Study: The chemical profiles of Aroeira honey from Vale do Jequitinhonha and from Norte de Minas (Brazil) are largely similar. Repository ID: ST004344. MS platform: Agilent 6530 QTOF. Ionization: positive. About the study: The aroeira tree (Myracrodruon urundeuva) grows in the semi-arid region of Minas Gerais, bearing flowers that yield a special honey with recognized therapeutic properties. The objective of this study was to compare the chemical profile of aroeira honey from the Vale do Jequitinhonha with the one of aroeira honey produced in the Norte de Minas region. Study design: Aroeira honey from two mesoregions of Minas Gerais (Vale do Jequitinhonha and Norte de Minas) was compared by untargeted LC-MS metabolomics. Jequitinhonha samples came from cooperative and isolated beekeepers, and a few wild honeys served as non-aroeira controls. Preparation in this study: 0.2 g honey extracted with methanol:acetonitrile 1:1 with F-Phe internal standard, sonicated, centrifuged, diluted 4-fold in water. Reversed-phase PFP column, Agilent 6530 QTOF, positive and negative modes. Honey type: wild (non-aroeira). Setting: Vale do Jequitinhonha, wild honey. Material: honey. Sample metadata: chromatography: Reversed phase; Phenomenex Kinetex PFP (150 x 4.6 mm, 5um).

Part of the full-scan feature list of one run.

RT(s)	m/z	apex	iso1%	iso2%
468	180.976	8.9e2	-	-
469	262.136	2.4e3	-	-
469	129.103	1.5e3	-	-
469	320.184	1.3e3	-	-
469	152.980	1.2e3	-	-
469	113.061	9.3e2	-	-
469	182.083	2.0e3	-	-
469	109.102	1.0e3	-	-
470	182.081	1.8e3	-	-
470	144.102	1.1e3	-	-
470	273.183	1.1e3	-	-
470	124.042	9.6e2	-	-
470	311.109	2.3e3	-	-
470	188.072	1.1e3	-	-
470	166.960	1.1e3	-	-
470	124.040	1.1e3	-	-
471	275.111	2.7e3	-	-
471	227.125	1.9e3	-	-
471	109.028	1.4e3	-	-
471	245.082	1.0e3	-	-
472	433.146	1.1e3	-	-
472	292.118	1.2e3	-	-
472	140.955	1.2e3	-	-
472	243.944	1.1e3	-	-
473	126.949	1.2e3	-	-
473	194.118	1.2e3	-	-
473	441.802	1.2e3	-	-
473	261.043	1.1e3	-	-
473	391.210	1.0e3	-	-
473	124.962	9.8e2	-	-
473	185.111	9.0e2	-	-
473	143.067	8.9e2	-	-
474	143.034	1.3e3	-	-
475	127.039	2.8e3	-	-
475	387.164	1.6e3	-	-
475	116.932	1.1e3	-	-
475	362.209	1.1e3	-	-
475	134.943	9.5e2	-	-
476	231.120	2.6e3	-	-
476	383.131	2.2e3	-	-
476	146.061	1.5e3	-	-
476	121.083	1.0e3	-	-
476	244.942	2.0e3	-	-
477	158.998	1.1e3	-	-
477	162.112	9.3e2	-	-
477	524.260	3.0e3	34	-
477	365.105	1.3e3	-	-
477	303.148	1.3e3	-	-
477	327.135	1.1e3	-	-
477	318.098	1.0e3	-	-
477	255.267	9.2e2	-	-
477	104.051	8.8e2	-	-
478	123.045	2.2e3	-	-
478	123.115	9.9e2	-	-
478	479.117	2.8e3	40	-
478	231.069	1.4e3	-	-
479	391.206	1.2e3	-	-
479	167.034	1.1e3	-	-
479	525.263	9.7e2	-	-
479	135.044	9.4e2	-	-
480	289.090	1.8e3	-	-
480	122.056	1.1e3	-	-
480	313.122	8.7e2	-	-
480	193.932	1.1e3	-	-
480	309.059	9.2e2	-	-
481	193.930	9.8e2	-	-
481	477.822	9.1e2	-	-
481	140.955	1.2e3	-	-
482	330.189	8.8e2	-	-
482	383.130	1.6e3	-	-
482	330.184	1.4e3	-	-
483	349.140	2.0e3	-	-
483	315.156	1.4e3	-	-
483	105.043	1.8e3	-	-
483	122.059	1.7e3	-	-
483	196.096	1.1e3	-	-
484	306.095	2.7e3	-	-
484	154.087	1.4e3	-	-
484	216.980	1.1e3	-	-
484	223.065	9.1e2	-	-
485	341.266	9.3e2	-	-
485	121.029	2.9e3	-	-
485	393.222	1.3e3	-	-
485	116.929	1.3e3	-	-
486	407.095	1.2e3	-	-
487	227.126	3.0e3	20	-
487	294.133	1.8e3	-	-
487	529.204	1.4e3	-	-
487	273.186	9.4e2	-	-
487	349.102	9.1e2	-	-
488	316.162	8.9e2	-	-
488	943.994	9.9e2	-	-
488	123.120	9.6e2	-	-
488	163.041	9.5e2	-	-
489	322.202	2.0e3	-	-
489	351.080	1.7e3	-	-
489	144.102	1.1e3	-	-
489	350.127	1.5e3	-	-
489	320.186	1.4e3	-	-
489	135.082	1.2e3	-	-
489	194.118	1.1e3	-	-
490	382.148	1.2e3	-	-
490	129.102	1.5e3	-	-
490	391.285	1.5e3	-	-
491	393.297	1.6e3	-	-
491	126.968	1.2e3	-	-
491	255.270	1.2e3	-	-
491	170.996	1.1e3	-	-
491	289.094	9.0e2	-	-
491	309.125	8.8e2	-	-
491	112.955	1.7e3	-	-
491	109.075	1.0e3	-	-
491	166.998	9.2e2	-	-
491	126.949	8.9e2	-	-
492	141.959	1.7e3	-	-
492	124.041	1.3e3	-	-
492	122.055	1.2e3	-	-
492	334.104	8.9e2	-	-
492	109.100	1.2e3	-	-
492	325.126	1.0e3	-	-
492	105.033	1.0e3	-	-
492	230.081	9.4e2	-	-
492	227.176	8.8e2	-	-
493	119.086	1.3e3	-	-
493	167.109	9.1e2	-	-
493	160.077	8.9e2	-	-
494	158.155	1.1e3	-	-
494	334.110	1.0e3	-	-
494	173.072	2.3e3	-	-
494	307.171	1.4e3	-	-
495	225.110	3.2e3	-	-
495	389.178	2.7e3	20	-
495	410.148	1.2e3	-	-
495	107.086	1.2e3	-	-
495	121.101	1.1e3	-	-
495	389.134	2.6e3	-	-
495	218.067	9.6e2	-	-
495	484.254	9.0e2	-	-
496	144.081	1.1e3	-	-
496	188.072	1.6e3	-	-
496	140.958	1.4e3	-	-
496	276.125	1.2e3	-	-
496	150.112	9.5e2	-	-
497	123.045	1.9e3	-	-
497	100.933	1.9e3	-	-
497	252.088	1.8e3	-	-
497	387.145	1.1e3	-	-
497	402.117	1.1e3	-	-
497	158.998	9.6e2	-	-
497	400.101	3.1e3	30	-
497	137.060	2.2e3	-	-
497	315.156	1.7e3	32	-
497	331.129	1.5e3	-	-
497	109.102	1.3e3	-	-
497	276.123	1.0e3	-	-
497	254.994	9.6e2	-	-
498	217.105	1.4e3	-	-
498	216.127	1.1e3	-	-
498	332.121	9.0e2	-	-
498	149.060	1.9e3	-	-
498	190.123	1.4e3	-	-
498	206.081	1.3e3	-	-
498	257.186	1.3e3	-	-
498	365.106	1.1e3	-	-
498	323.159	9.8e2	-	-
498	309.127	9.2e2	-	-
499	229.098	2.7e3	-	-
499	223.066	1.0e3	-	-
499	236.130	1.2e3	-	-
500	140.071	2.1e3	-	-
500	227.124	1.2e3	-	-
500	166.960	9.9e2	-	-
500	179.071	1.0e3	-	-
500	446.798	9.1e2	-	-
501	307.168	1.5e3	-	-
501	347.084	1.3e3	-	-
501	149.095	1.2e3	-	-
501	243.171	9.0e2	-	-
501	125.061	8.7e2	-	-
502	235.206	8.9e2	-	-
502	229.102	1.3e3	-	-
502	223.063	1.2e3	-	-
503	206.118	2.9e3	-	-
503	152.902	1.3e3	-	-
503	272.185	1.2e3	-	-
503	349.101	1.0e3	-	-
503	122.056	1.2e3	-	-
503	154.975	1.2e3	-	-
503	124.961	1.0e3	-	-
503	109.065	9.3e2	-	-
504	463.171	1.7e3	42	-
504	158.996	9.7e2	-	-
504	467.193	9.2e2	-	-
504	120.907	9.2e2	-	-
504	217.109	1.0e3	-	-
504	307.160	9.9e2	-	-
505	427.208	1.1e3	-	-
505	283.176	2.0e3	-	-
505	303.137	1.7e3	-	-
506	449.192	9.0e2	-	-
